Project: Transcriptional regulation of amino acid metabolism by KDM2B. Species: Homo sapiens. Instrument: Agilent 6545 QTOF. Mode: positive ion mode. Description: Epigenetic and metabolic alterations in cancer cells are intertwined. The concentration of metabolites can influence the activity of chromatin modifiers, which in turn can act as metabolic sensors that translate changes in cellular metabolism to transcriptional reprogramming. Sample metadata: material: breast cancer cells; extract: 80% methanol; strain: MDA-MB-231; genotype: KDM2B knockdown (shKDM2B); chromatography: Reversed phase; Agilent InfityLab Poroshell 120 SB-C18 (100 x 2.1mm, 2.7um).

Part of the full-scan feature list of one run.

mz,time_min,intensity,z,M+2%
173.028,0.22,6.1e5,-,-
131.950,0.25,1.4e5,-,-
172.977,0.32,5.7e5,-,-
144.997,0.72,2.0e5,-,-
90.092,0.81,2.6e5,-,-
145.049,0.86,1.9e5,-,-
360.168,0.95,2.3e5,2,-
302.140,0.95,1.7e5,-,-
125.039,0.96,2.7e5,-,-
111.023,0.96,1.9e5,-,-
245.081,0.97,3.0e5,-,-
174.638,0.97,2.4e5,-,-
246.090,0.97,2.0e5,-,-
350.103,0.97,1.5e5,2,-
343.144,0.98,8.1e5,2,-
200.765,0.98,7.7e5,3,-
205.438,0.98,2.3e5,3,-
102.617,0.99,8.0e5,-,-
230.117,0.99,3.8e5,-,-
287.175,0.99,2.9e5,-,-
214.139,1.00,1.2e6,-,-
325.627,1.00,7.0e5,2,-
271.197,1.00,5.9e5,-,-
85.591,1.00,3.0e5,-,-
216.137,1.00,1.9e5,-,-
174.136,1.02,1.4e6,-,-
183.141,1.02,6.0e5,2,-
328.120,1.02,4.5e5,1,-
263.941,1.02,4.0e5,-,-
346.908,1.02,3.9e5,-,-
348.941,1.02,3.6e5,-,-
344.097,1.02,3.5e5,1,-
94.104,1.02,3.5e5,-,-
277.957,1.02,3.4e5,-,-
176.970,1.02,3.0e5,-,-
362.956,1.02,2.8e5,1,-
198.939,1.02,2.2e5,-,-
236.958,1.02,2.1e5,-,-
328.897,1.02,1.7e5,-,-
339.087,1.02,1.4e5,-,-
234.960,1.03,1.5e6,-,-
172.978,1.03,1.1e6,-,-
143.997,1.03,8.2e5,-,-
146.030,1.03,7.7e5,-,-
161.029,1.03,7.4e5,-,-
158.012,1.03,7.2e5,-,-
140.952,1.03,6.8e5,-,-
132.077,1.03,6.4e5,-,-
200.973,1.03,6.4e5,-,-
214.988,1.03,6.2e5,-,-
262.992,1.03,5.6e5,-,-
286.958,1.03,4.7e5,1,-
195.017,1.03,4.5e5,-,-
330.930,1.03,3.6e5,-,-
144.948,1.03,3.4e5,-,-
360.924,1.03,3.4e5,-,-
442.878,1.03,3.3e5,1,-
344.946,1.03,3.2e5,-,-
156.014,1.03,3.0e5,-,-
180.040,1.03,2.7e5,-,-
300.974,1.03,2.7e5,-,-
109.035,1.03,2.4e5,-,-
264.954,1.03,2.2e5,-,-
136.602,1.03,2.2e5,-,-
217.950,1.03,2.2e5,-,-
398.905,1.03,2.1e5,-,-
145.049,1.03,2.0e5,-,-
426.900,1.03,1.7e5,-,-
599.164,1.03,1.7e5,2,-
279.919,1.03,1.7e5,-,-
254.084,1.03,1.7e5,-,-
109.597,1.03,1.6e5,-,-
93.022,1.03,1.5e5,-,-
202.970,1.03,1.5e5,-,-
258.927,1.03,1.5e5,-,-
376.973,1.03,1.4e5,-,-
181.002,1.04,1.3e6,-,-
125.986,1.04,1.2e6,-,-
88.991,1.04,9.5e5,-,-
114.988,1.04,8.2e5,-,-
110.009,1.04,7.7e5,-,-
174.975,1.04,6.3e5,-,-
160.045,1.04,4.6e5,-,-
171.991,1.04,3.2e5,-,-
305.147,1.04,3.1e5,-,-
254.932,1.04,1.5e5,-,-
208.996,1.04,1.4e5,-,-
266.927,1.05,6.7e5,-,-
282.975,1.05,5.7e5,-,-
284.938,1.05,3.8e5,-,-
154.980,1.06,1.4e6,-,-
206.954,1.06,1.3e6,-,-
318.937,1.06,1.0e6,-,-
334.914,1.06,9.6e5,-,-
386.924,1.06,9.0e5,-,-
454.912,1.06,8.3e5,-,-
402.901,1.06,7.8e5,-,-
470.889,1.06,6.3e5,-,-
184.973,1.06,5.9e5,-,-
205.957,1.07,1.2e6,-,-
170.957,1.07,1.0e6,-,-
590.886,1.07,9.0e5,-,-
658.872,1.07,8.9e5,-,-
225.205,1.07,5.5e5,-,-
304.894,1.07,3.1e5,-,-
650.850,1.08,1.5e6,-,-
168.147,1.08,1.4e6,-,-
563.880,1.08,1.1e6,-,-
191.076,1.08,8.2e5,-,-
406.948,1.08,7.5e5,-,-
327.051,1.08,6.1e5,-,-
601.883,1.08,6.0e5,-,-
704.866,1.08,5.4e5,-,-
542.895,1.08,4.7e5,-,-
259.063,1.08,4.6e5,-,-
395.039,1.08,2.9e5,-,-
193.131,1.09,1.3e6,-,-
152.031,1.09,4.1e5,-,-
290.085,1.09,1.9e5,-,-
186.912,1.11,1.4e6,-,-
263.146,1.11,7.7e5,-,-
441.297,1.11,3.9e5,-,-
293.151,1.11,2.8e5,-,-
304.826,1.12,8.7e5,-,-
124.937,1.12,8.1e5,-,-
246.867,1.12,7.8e5,-,-
144.952,1.12,6.7e5,-,-
182.902,1.12,6.1e5,-,-
166.934,1.12,5.8e5,-,-
308.847,1.12,5.2e5,-,-
111.089,1.12,4.2e5,-,-
236.071,1.12,2.2e5,-,-
82.027,1.12,1.9e5,-,-
598.661,1.13,7.9e5,-,-
652.652,1.13,5.0e5,-,-
656.621,1.13,4.8e5,-,-
627.568,1.17,3.3e5,-,-
560.637,1.18,1.5e6,-,-
251.160,1.18,1.4e6,-,-
614.601,1.18,1.3e6,-,-
234.893,1.18,1.3e6,-,-
156.877,1.18,1.3e6,-,-
618.597,1.18,1.2e6,-,-
298.817,1.18,1.2e6,-,-
674.558,1.18,1.1e6,-,-
792.469,1.18,8.9e5,-,-
564.585,1.18,8.6e5,-,-
676.553,1.18,8.5e5,-,-
412.738,1.18,8.0e5,-,-
672.560,1.18,7.9e5,-,-
106.951,1.18,7.0e5,-,-
732.513,1.18,7.0e5,-,-
470.697,1.18,6.8e5,-,-
590.607,1.18,6.7e5,-,-
640.625,1.18,6.4e5,-,-
634.592,1.18,6.0e5,-,-
648.565,1.18,5.8e5,-,-
358.773,1.18,5.7e5,-,-
580.670,1.18,5.4e5,-,-
114.893,1.18,5.1e5,-,-
416.732,1.18,5.0e5,-,-
736.509,1.18,5.0e5,-,-
706.526,1.18,4.7e5,-,-
788.476,1.18,4.7e5,-,-
730.517,1.18,4.5e5,-,-
646.571,1.18,4.4e5,-,-
100.917,1.18,4.3e5,-,-
678.551,1.18,4.2e5,-,-
748.510,1.18,3.8e5,-,-
638.628,1.18,3.6e5,-,-
404.685,1.18,3.6e5,-,-
346.727,1.18,3.5e5,-,-
286.771,1.18,3.2e5,-,-
708.522,1.18,2.7e5,-,-
746.512,1.18,2.5e5,-,-
918.414,1.18,2.2e5,-,-
446.811,1.18,2.1e5,-,-
524.706,1.19,1.5e6,-,-
572.637,1.19,1.5e6,-,-
574.634,1.19,1.4e6,-,-
486.657,1.19,1.3e6,-,-
472.694,1.19,1.2e6,-,-
512.682,1.19,1.1e6,-,-
354.779,1.19,1.1e6,-,-
630.595,1.19,1.1e6,-,-
356.776,1.19,1.1e6,-,-
632.595,1.19,1.1e6,-,-
504.628,1.19,1.0e6,-,-
554.646,1.19,9.5e5,-,-
414.735,1.19,9.2e5,-,-
245.233,1.19,8.7e5,-,-
734.511,1.19,8.5e5,-,-
622.544,1.19,8.3e5,-,-
532.649,1.19,7.7e5,-,-
530.652,1.19,7.7e5,-,-
688.557,1.19,7.6e5,-,-
474.691,1.19,7.5e5,-,-
642.622,1.19,6.7e5,-,-
150.014,1.19,6.5e5,-,-
544.616,1.19,6.4e5,-,-
287.992,1.19,6.3e5,-,-
612.606,1.19,6.2e5,-,-
422.874,1.19,6.1e5,-,-
588.610,1.19,5.3e5,-,-
528.656,1.19,4.1e5,-,-
620.545,1.19,4.0e5,-,-
619.579,1.19,3.3e5,-,-
519.827,1.19,3.0e5,-,-
764.483,1.19,2.7e5,-,-
611.583,1.19,2.2e5,-,-
366.913,1.21,1.3e6,-,-
271.040,1.21,1.3e6,-,-
604.571,1.21,1.3e6,-,-
364.915,1.21,1.3e6,-,-
266.010,1.21,1.2e6,-,-
784.436,1.21,1.2e6,-,-
780.445,1.21,1.2e6,-,-
506.626,1.21,1.2e6,-,-
186.911,1.21,1.2e6,-,-
225.034,1.21,1.2e6,-,-
329.922,1.21,1.1e6,-,-
250.995,1.21,1.1e6,-,-
664.526,1.21,1.1e6,-,-
308.953,1.21,1.1e6,-,-
690.554,1.21,1.0e6,-,-
328.998,1.21,9.7e5,-,-
424.871,1.21,9.6e5,-,-
666.525,1.21,9.6e5,-,-
338.049,1.21,8.6e5,-,-
197.100,1.21,8.6e5,-,-
844.441,1.21,8.5e5,-,-
381.927,1.21,8.0e5,-,-
316.986,1.21,8.0e5,-,-
624.541,1.21,7.8e5,-,-
124.037,1.21,7.7e5,-,-
389.878,1.21,7.5e5,-,-
210.157,1.21,7.5e5,-,-
778.449,1.21,7.4e5,-,-
798.415,1.21,7.1e5,-,-
401.913,1.21,6.8e5,-,-
786.435,1.21,6.5e5,-,-
562.586,1.21,6.4e5,-,-
692.550,1.21,6.2e5,-,-
570.639,1.21,6.1e5,-,-
796.417,1.21,5.8e5,-,-
155.042,1.21,5.8e5,-,-
445.840,1.21,5.6e5,-,-
447.838,1.21,5.6e5,-,-
662.528,1.21,5.6e5,-,-
403.909,1.21,5.6e5,-,-
846.439,1.21,5.5e5,-,-
800.414,1.21,4.6e5,-,-
339.901,1.21,3.9e5,-,-
866.419,1.21,3.7e5,-,-
484.826,1.21,3.5e5,-,-
98.021,1.21,3.5e5,-,-
177.024,1.21,2.8e5,-,-
330.995,1.21,2.7e5,-,-
154.047,1.21,2.3e5,-,-
494.842,1.22,1.3e6,-,-
368.956,1.22,1.2e6,-,-
106.050,1.22,1.1e6,-,-
492.845,1.22,9.8e5,-,-
436.884,1.22,8.9e5,-,-
251.979,1.22,8.5e5,-,-
556.842,1.22,8.1e5,-,-
331.919,1.22,7.5e5,-,-
344.844,1.22,7.2e5,-,-
449.882,1.22,6.6e5,-,-
246.181,1.22,6.4e5,-,-
426.916,1.22,5.7e5,-,-
434.885,1.22,5.7e5,-,-
441.930,1.22,4.5e5,-,-
428.913,1.22,4.4e5,-,-
509.837,1.22,4.0e5,-,-
370.954,1.22,3.7e5,-,-
451.878,1.22,3.4e5,-,-
460.910,1.22,3.4e5,-,-
399.905,1.22,2.9e5,-,-
307.652,1.22,2.4e5,-,-
462.907,1.22,2.0e5,-,-
134.045,1.23,1.5e6,-,-
283.988,1.23,1.4e6,-,-
391.922,1.23,1.1e6,-,-
296.065,1.23,9.2e5,-,-
440.925,1.23,9.0e5,-,-
498.883,1.23,7.4e5,-,-
399.144,1.23,6.9e5,-,-
347.995,1.23,6.1e5,-,-
108.011,1.23,5.4e5,-,-
341.946,1.23,5.0e5,-,-
350.228,1.23,4.6e5,-,-
334.943,1.23,4.3e5,-,-
462.805,1.23,4.0e5,-,-
393.920,1.23,3.6e5,-,-
238.044,1.23,3.3e5,-,-
488.916,1.23,3.1e5,-,-
358.820,1.23,2.8e5,-,-
336.940,1.23,2.8e5,-,-
452.027,1.23,2.4e5,-,-
160.920,1.23,2.2e5,-,-
520.865,1.23,2.2e5,-,-
375.090,1.23,2.1e5,-,-
382.966,1.24,1.3e6,1,-
453.924,1.24,1.3e6,-,-
408.974,1.24,1.1e6,-,-
430.958,1.24,9.9e5,-,-
386.993,1.24,7.7e5,-,-
445.972,1.24,7.6e5,-,-
207.998,1.24,7.3e5,-,-
336.838,1.24,7.3e5,-,-
349.121,1.24,7.3e5,-,-
511.882,1.24,7.1e5,-,-
252.107,1.24,4.8e5,-,-
349.938,1.24,4.4e5,-,-
550.916,1.24,4.3e5,-,-
371.103,1.24,4.1e5,-,-
499.032,1.24,4.0e5,-,-
322.109,1.24,3.7e5,-,-
441.074,1.24,3.5e5,-,-
378.068,1.24,3.5e5,-,-
351.142,1.24,3.3e5,-,-
216.063,1.24,3.1e5,-,-
561.033,1.24,3.1e5,-,-
300.862,1.24,3.0e5,-,-
528.935,1.24,3.0e5,-,-
618.843,1.24,2.7e5,-,-
503.930,1.24,2.6e5,-,-
582.764,1.24,2.5e5,-,-
94.065,1.24,2.5e5,-,-
520.009,1.24,2.5e5,-,-
524.806,1.24,2.5e5,-,-
571.986,1.24,2.2e5,-,-
385.969,1.24,2.0e5,-,-
429.061,1.24,1.9e5,-,-
297.967,1.24,1.8e5,-,-
475.905,1.24,1.8e5,-,-
480.842,1.25,1.5e6,-,-
301.029,1.25,1.5e6,-,-
87.045,1.25,1.4e6,-,-
331.111,1.25,1.2e6,-,-
86.060,1.25,1.2e6,-,-
502.824,1.25,1.2e6,-,-
372.087,1.25,1.2e6,-,-
404.847,1.25,1.2e6,-,-
387.977,1.25,1.1e6,-,-
100.989,1.25,9.9e5,-,-
350.105,1.25,9.8e5,-,-
551.899,1.25,8.6e5,-,-
440.823,1.25,8.5e5,-,-
500.928,1.25,8.1e5,-,-
458.859,1.25,7.6e5,-,-
398.839,1.25,7.6e5,-,-
254.149,1.25,7.3e5,-,-
573.882,1.25,6.9e5,-,-
540.948,1.25,6.7e5,-,-
113.000,1.25,6.7e5,-,-
562.929,1.25,6.7e5,-,-
166.053,1.25,6.4e5,-,-
600.800,1.25,6.1e5,-,-
529.917,1.25,6.0e5,-,-
316.111,1.25,5.5e5,-,-
507.937,1.25,5.1e5,-,-
423.990,1.25,4.2e5,-,-
560.781,1.25,4.0e5,-,-
109.029,1.25,3.8e5,-,-
620.886,1.25,3.7e5,-,-
276.985,1.25,3.5e5,-,-
514.028,1.25,3.4e5,-,-
400.049,1.25,3.3e5,-,-
565.930,1.25,3.2e5,-,-
693.840,1.25,3.2e5,-,-
447.915,1.25,3.0e5,-,-
631.839,1.25,3.0e5,-,-
502.926,1.25,3.0e5,-,-
560.884,1.25,3.0e5,-,-
396.943,1.25,2.9e5,-,-
442.820,1.25,2.8e5,-,-
292.045,1.25,2.7e5,-,-
682.885,1.25,2.7e5,-,-
649.877,1.25,2.6e5,-,-
390.998,1.25,2.5e5,-,-
353.092,1.25,2.4e5,-,-
291.118,1.25,2.3e5,-,-
283.018,1.25,1.9e5,-,-
698.779,1.25,1.8e5,-,-
702.721,1.25,1.4e5,-,-
97.029,1.26,8.6e5,-,-
622.784,1.26,7.5e5,-,-
279.047,1.26,7.1e5,-,-
327.956,1.26,5.0e5,-,-
742.740,1.26,3.2e5,-,-
501.030,1.26,3.1e5,-,-
188.035,1.26,3.1e5,-,-
244.896,1.26,2.6e5,-,-
191.146,1.26,2.5e5,-,-
481.018,1.26,2.4e5,-,-
168.032,1.26,2.3e5,-,-
405.009,1.26,1.9e5,-,-
562.780,1.26,1.8e5,-,-
